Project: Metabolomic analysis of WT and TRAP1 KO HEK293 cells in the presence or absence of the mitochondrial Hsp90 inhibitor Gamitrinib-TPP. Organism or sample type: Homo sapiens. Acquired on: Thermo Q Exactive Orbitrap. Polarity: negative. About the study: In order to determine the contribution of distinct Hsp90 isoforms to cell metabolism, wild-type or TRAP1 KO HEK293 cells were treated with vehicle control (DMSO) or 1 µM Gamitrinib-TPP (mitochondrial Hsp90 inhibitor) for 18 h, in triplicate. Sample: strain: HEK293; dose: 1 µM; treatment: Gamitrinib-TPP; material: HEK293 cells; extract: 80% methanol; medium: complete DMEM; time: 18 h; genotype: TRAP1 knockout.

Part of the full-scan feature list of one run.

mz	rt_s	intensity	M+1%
136.051	617	4.3e4	-
139.040	617	3.7e4	-
272.099	617	2.9e4	-
177.040	618	1.7e5	-
298.247	618	5.8e4	-
293.084	618	5.5e4	-
329.061	618	5.4e4	-
389.117	618	3.6e4	-
375.087	618	3.1e4	-
307.114	619	2.9e5	-
136.991	619	2.1e5	-
412.142	619	1.5e5	-
221.025	619	8.6e4	-
214.039	619	6.4e4	-
430.156	619	6.4e4	-
448.154	619	4.9e4	-
494.145	619	4.9e4	-
113.061	619	3.8e4	-
169.062	619	3.1e4	-
268.104	620	3.0e5	-
137.036	620	1.5e5	-
216.028	620	1.5e5	-
170.043	620	1.5e5	-
277.033	620	1.1e5	-
275.065	620	8.2e4	-
186.038	620	7.9e4	-
191.067	620	5.9e4	-
400.132	620	5.5e4	-
202.083	620	5.1e4	-
417.187	620	4.6e4	-
260.980	620	4.5e4	-
298.031	620	4.4e4	-
209.054	620	3.6e4	-
128.072	620	3.5e4	-
260.063	620	3.4e4	-
82.030	620	3.3e4	-
295.102	622	4.2e5	12
282.057	622	3.5e5	10
341.094	622	2.4e5	-
155.059	622	1.9e5	-
156.005	622	1.5e5	-
158.043	622	1.1e5	-
118.018	622	1.1e5	-
293.016	622	7.9e4	-
176.044	622	7.0e4	-
263.113	622	6.9e4	-
222.036	622	6.6e4	-
326.091	622	5.6e4	-
376.091	622	4.9e4	-
159.030	622	4.9e4	-
110.072	622	4.3e4	-
196.028	622	4.0e4	-
187.061	622	3.5e4	-
236.065	623	3.2e5	-
331.113	623	1.1e5	-
423.097	623	7.7e4	-
377.105	623	6.3e4	-
281.073	623	5.8e4	-
258.047	623	5.0e4	-
318.068	623	5.0e4	-
238.010	623	4.9e4	-
118.065	623	4.7e4	-
184.028	623	4.6e4	-
304.039	623	4.4e4	-
115.023	623	4.2e4	-
233.155	623	4.1e4	-
111.031	623	3.7e4	-
100.040	623	3.4e4	-
124.052	623	3.2e4	-
156.001	624	2.8e5	-
211.001	624	1.9e5	-
170.997	624	1.7e5	-
182.032	624	1.4e5	-
135.045	624	1.1e5	-
364.060	624	9.1e4	-
166.014	624	6.1e4	-
215.092	624	4.4e4	-
178.973	624	4.3e4	-
248.973	624	3.9e4	-
154.995	624	3.7e4	-
119.031	624	3.6e4	-
363.076	624	3.6e4	-
327.046	624	3.4e4	-
94.981	625	3.4e5	-
249.053	625	1.8e5	-
174.955	625	1.2e5	-
285.064	625	1.1e5	-
369.993	625	7.2e4	-
294.013	625	5.9e4	-
331.056	625	5.2e4	-
254.961	625	4.6e4	-
133.014	625	4.3e4	-
272.019	625	3.9e4	-
179.014	625	3.7e4	-
309.132	625	3.5e4	-
120.032	625	2.7e4	-
117.031	625	2.5e4	-
176.010	626	3.1e5	-
206.010	626	3.0e5	-
190.015	626	3.0e5	-
265.048	626	2.6e5	-
173.957	626	2.2e5	-
301.059	626	1.8e5	-
255.009	626	1.6e5	-
281.978	626	1.4e5	-
140.986	626	1.3e5	-
328.027	626	1.3e5	-
178.007	626	1.0e5	-
189.077	626	5.5e4	-
202.072	626	3.6e4	-
174.992	626	3.5e4	-
233.978	626	3.3e4	-
152.047	626	2.6e4	-
169.051	626	2.5e4	-
212.021	628	2.2e5	-
235.954	628	2.1e5	-
156.998	628	1.9e5	-
194.906	628	1.4e5	-
159.066	628	1.1e5	-
157.006	628	7.6e4	-
214.951	628	5.0e4	-
214.018	628	4.6e4	-
136.007	628	2.8e4	-
165.971	629	1.8e5	-
293.010	629	8.5e4	-
215.047	629	8.1e4	-
375.950	629	6.6e4	-
170.046	629	3.3e4	-
173.046	629	3.2e4	-
328.963	630	2.9e5	-
239.925	630	2.1e5	-
292.036	630	1.8e5	-
386.921	630	1.3e5	-
297.883	630	1.0e5	-
233.103	630	6.3e4	-
217.019	630	6.2e4	-
298.972	630	5.3e4	-
243.966	630	3.7e4	-
279.077	631	2.3e5	-
405.119	631	2.2e5	-
241.922	631	1.8e5	-
165.019	631	1.3e5	-
330.959	631	1.1e5	-
140.072	631	7.4e4	-
312.968	631	6.1e4	-
154.015	631	5.5e4	-
477.956	631	4.7e4	-
154.881	631	3.9e4	-
190.039	632	3.1e5	-
154.028	632	2.7e5	-
124.002	632	2.7e5	-
79.957	632	2.6e5	-
318.011	632	1.9e5	-
406.902	632	1.8e5	-
190.072	632	1.8e5	-
347.075	632	1.7e5	-
232.065	632	1.4e5	-
194.049	632	1.2e5	-
299.880	632	1.2e5	-
192.036	632	1.2e5	-
216.087	632	1.1e5	-
360.087	632	9.3e4	-
192.958	632	8.0e4	-
115.004	632	7.7e4	-
192.051	632	6.0e4	-
401.130	632	5.7e4	-
217.048	632	5.5e4	-
198.017	632	5.1e4	-
312.999	632	4.9e4	-
208.924	634	1.1e5	-
161.057	634	8.1e4	-
414.876	634	6.3e4	-
185.959	634	4.6e4	-
199.937	634	4.3e4	-
144.870	635	2.2e5	-
110.008	635	1.5e5	-
346.891	635	1.4e5	-
396.865	635	1.3e5	-
145.013	635	1.0e5	-
263.097	635	9.1e4	-
148.863	635	6.5e4	-
168.914	635	6.1e4	-
194.059	635	5.2e4	-
124.023	635	4.3e4	-
132.886	636	2.5e5	-
144.970	636	2.0e5	-
124.013	636	1.8e5	-
328.484	636	8.1e4	-
91.967	636	7.5e4	-
182.059	636	7.4e4	-
299.985	636	5.7e4	-
197.973	637	3.6e5	-
89.970	637	3.3e5	-
123.949	637	1.7e5	-
74.940	637	1.4e5	-
125.946	637	1.4e5	-
329.483	637	1.1e5	-
246.982	637	1.0e5	-
106.923	637	1.0e5	-
356.983	637	1.0e5	-
250.976	637	9.7e4	-
354.986	637	9.2e4	-
161.981	637	7.5e4	-
218.067	637	6.8e4	-
278.929	637	6.1e4	-
152.937	637	5.6e4	-
442.868	637	5.0e4	-
159.984	638	2.3e5	-
257.925	638	2.0e5	-
275.935	638	1.6e5	-
301.983	638	1.5e5	-
161.065	638	1.4e5	-
303.980	638	1.4e5	-
251.096	638	1.3e5	-
272.008	638	1.2e5	-
330.481	638	1.1e5	-
383.081	638	1.0e5	-
260.918	638	1.0e5	-
355.984	638	9.8e4	-
108.920	638	9.3e4	-
348.888	638	9.0e4	-
484.880	638	8.9e4	-
286.880	638	6.3e4	-
462.990	638	5.8e4	-
125.004	640	4.0e5	-
80.975	640	3.0e5	-
434.893	640	2.6e5	-
521.033	640	1.8e5	-
202.970	640	1.6e5	-
197.940	640	1.4e5	-
240.982	640	1.4e5	-
277.931	640	1.1e5	-
280.088	640	9.1e4	-
273.000	641	2.8e5	-
499.051	641	8.7e4	-
194.989	641	5.0e4	-
287.912	642	4.1e5	-
133.014	642	4.0e5	-
216.046	642	4.0e5	-
321.003	642	3.8e5	-
96.922	642	3.7e5	-
136.891	642	3.5e5	-
134.944	642	3.3e5	-
218.941	642	3.2e5	-
364.889	642	2.7e5	-
146.867	642	2.3e5	-
236.078	642	2.1e5	-
124.044	642	1.9e5	-
543.015	642	1.8e5	-
235.931	642	1.6e5	-
118.970	642	1.6e5	-
212.936	642	1.5e5	-
123.970	642	1.5e5	-
249.109	642	1.5e5	-
289.909	642	1.4e5	-
564.999	642	1.3e5	-
268.902	642	1.3e5	-
124.015	642	1.2e5	-
164.839	642	1.1e5	-
182.969	642	8.1e4	-
103.004	642	4.2e4	-
466.123	643	2.4e5	-
236.114	643	2.3e5	-
326.065	643	2.2e5	-
390.886	643	2.2e5	-
238.985	643	1.8e5	-
288.067	643	1.6e5	-
290.088	643	1.6e5	-
169.098	643	1.5e5	-
259.921	643	1.4e5	-
142.038	643	1.3e5	-
162.843	643	1.1e5	-
388.918	643	1.1e5	-
188.068	643	9.8e4	-
278.938	643	9.8e4	-
256.935	643	6.0e4	-
462.055	643	4.5e4	-
253.942	644	4.2e5	-
418.001	644	3.5e5	-
259.016	644	3.4e5	-
236.928	644	3.3e5	-
384.077	644	2.9e5	-
124.004	644	2.7e5	-
380.906	644	2.6e5	18
356.915	644	2.5e5	-
315.905	644	2.3e5	-
199.954	644	1.9e5	-
261.013	644	1.7e5	-
334.913	644	1.6e5	-
335.902	644	1.5e5	-
475.959	644	1.5e5	-
392.883	644	1.5e5	-
316.902	644	1.4e5	-
436.890	644	1.4e5	-
433.896	644	1.3e5	-
439.876	644	1.3e5	-
158.046	644	1.2e5	-
337.125	644	1.2e5	-
200.951	644	1.2e5	-
84.045	644	1.2e5	-
347.103	644	1.2e5	-
157.051	644	1.2e5	-
175.965	644	1.1e5	-
143.047	644	1.1e5	-
435.893	644	1.1e5	-
223.039	644	1.0e5	-
302.928	644	8.2e4	-
216.965	644	4.0e4	-
128.072	644	3.2e4	-
275.054	645	3.7e5	-
241.005	645	2.4e5	-
173.968	645	2.1e5	-
440.872	645	1.9e5	-
439.055	645	1.9e5	-
277.051	645	1.5e5	-
128.049	645	1.5e5	-
237.124	645	1.4e5	-
82.972	645	1.3e5	-
169.834	645	1.3e5	-
355.919	645	1.2e5	-
71.013	645	1.1e5	-
358.912	645	1.1e5	-
243.002	645	9.7e4	-
316.096	645	4.3e4	-
224.988	647	3.8e5	-
176.961	647	3.2e5	-
145.043	647	3.0e5	-
145.047	647	2.4e5	-
220.938	647	2.4e5	-
128.010	647	2.2e5	-
187.098	647	1.7e5	-
233.935	647	1.6e5	-
409.973	647	1.6e5	-
357.915	647	1.4e5	-
379.909	647	1.3e5	-
164.012	647	1.3e5	-
344.075	647	1.2e5	-
365.991	647	9.2e4	-
101.036	647	4.7e4	-
145.077	648	3.5e5	-
145.082	648	2.7e5	-
407.976	648	1.9e5	-
352.014	648	1.6e5	-
218.995	648	1.4e5	-
182.035	648	1.3e5	-
255.938	648	1.0e5	-
166.975	649	2.3e5	-
101.072	649	9.0e4	-
441.872	649	8.4e4	-
126.039	649	7.9e4	-
313.113	650	2.8e5	-
141.031	650	2.0e5	-
122.025	650	1.3e5	-
371.071	650	1.2e5	-
192.959	650	9.2e4	-
127.046	650	8.5e4	-
330.078	650	7.9e4	-
321.050	650	7.7e4	-
130.039	650	6.9e4	-
145.079	651	3.2e5	-
320.935	651	2.5e5	-
217.083	651	2.5e5	-
328.081	651	2.5e5	-
318.938	651	2.3e5	-
145.045	651	1.8e5	-
429.030	651	1.1e5	-
278.950	651	1.1e5	-
264.973	651	1.0e5	-
322.932	651	1.0e5	-
158.082	651	9.7e4	-
431.027	651	9.1e4	-
378.893	651	8.2e4	-
139.004	651	8.1e4	-
336.909	651	7.6e4	-
107.025	651	6.2e4	-
293.082	651	6.1e4	-
128.933	651	5.8e4	-
136.015	651	4.9e4	-
292.104	652	2.9e5	-
108.902	652	2.8e5	-
276.953	652	1.2e5	-
305.099	652	1.1e5	-
82.954	652	8.0e4	-
220.992	652	6.2e4	-
141.092	652	6.1e4	-
204.020	654	3.8e5	-
246.057	654	1.5e5	-
252.884	654	5.4e4	-
126.905	654	5.3e4	-
82.030	654	4.7e4	-
380.891	654	4.4e4	-
316.115	655	3.0e5	-
110.899	655	2.1e5	-
78.959	655	1.2e5	-
208.924	655	1.2e5	-
206.017	655	1.1e5	-
290.906	655	9.9e4	-
126.936	655	8.1e4	-
376.896	655	6.5e4	-
176.981	655	6.3e4	-
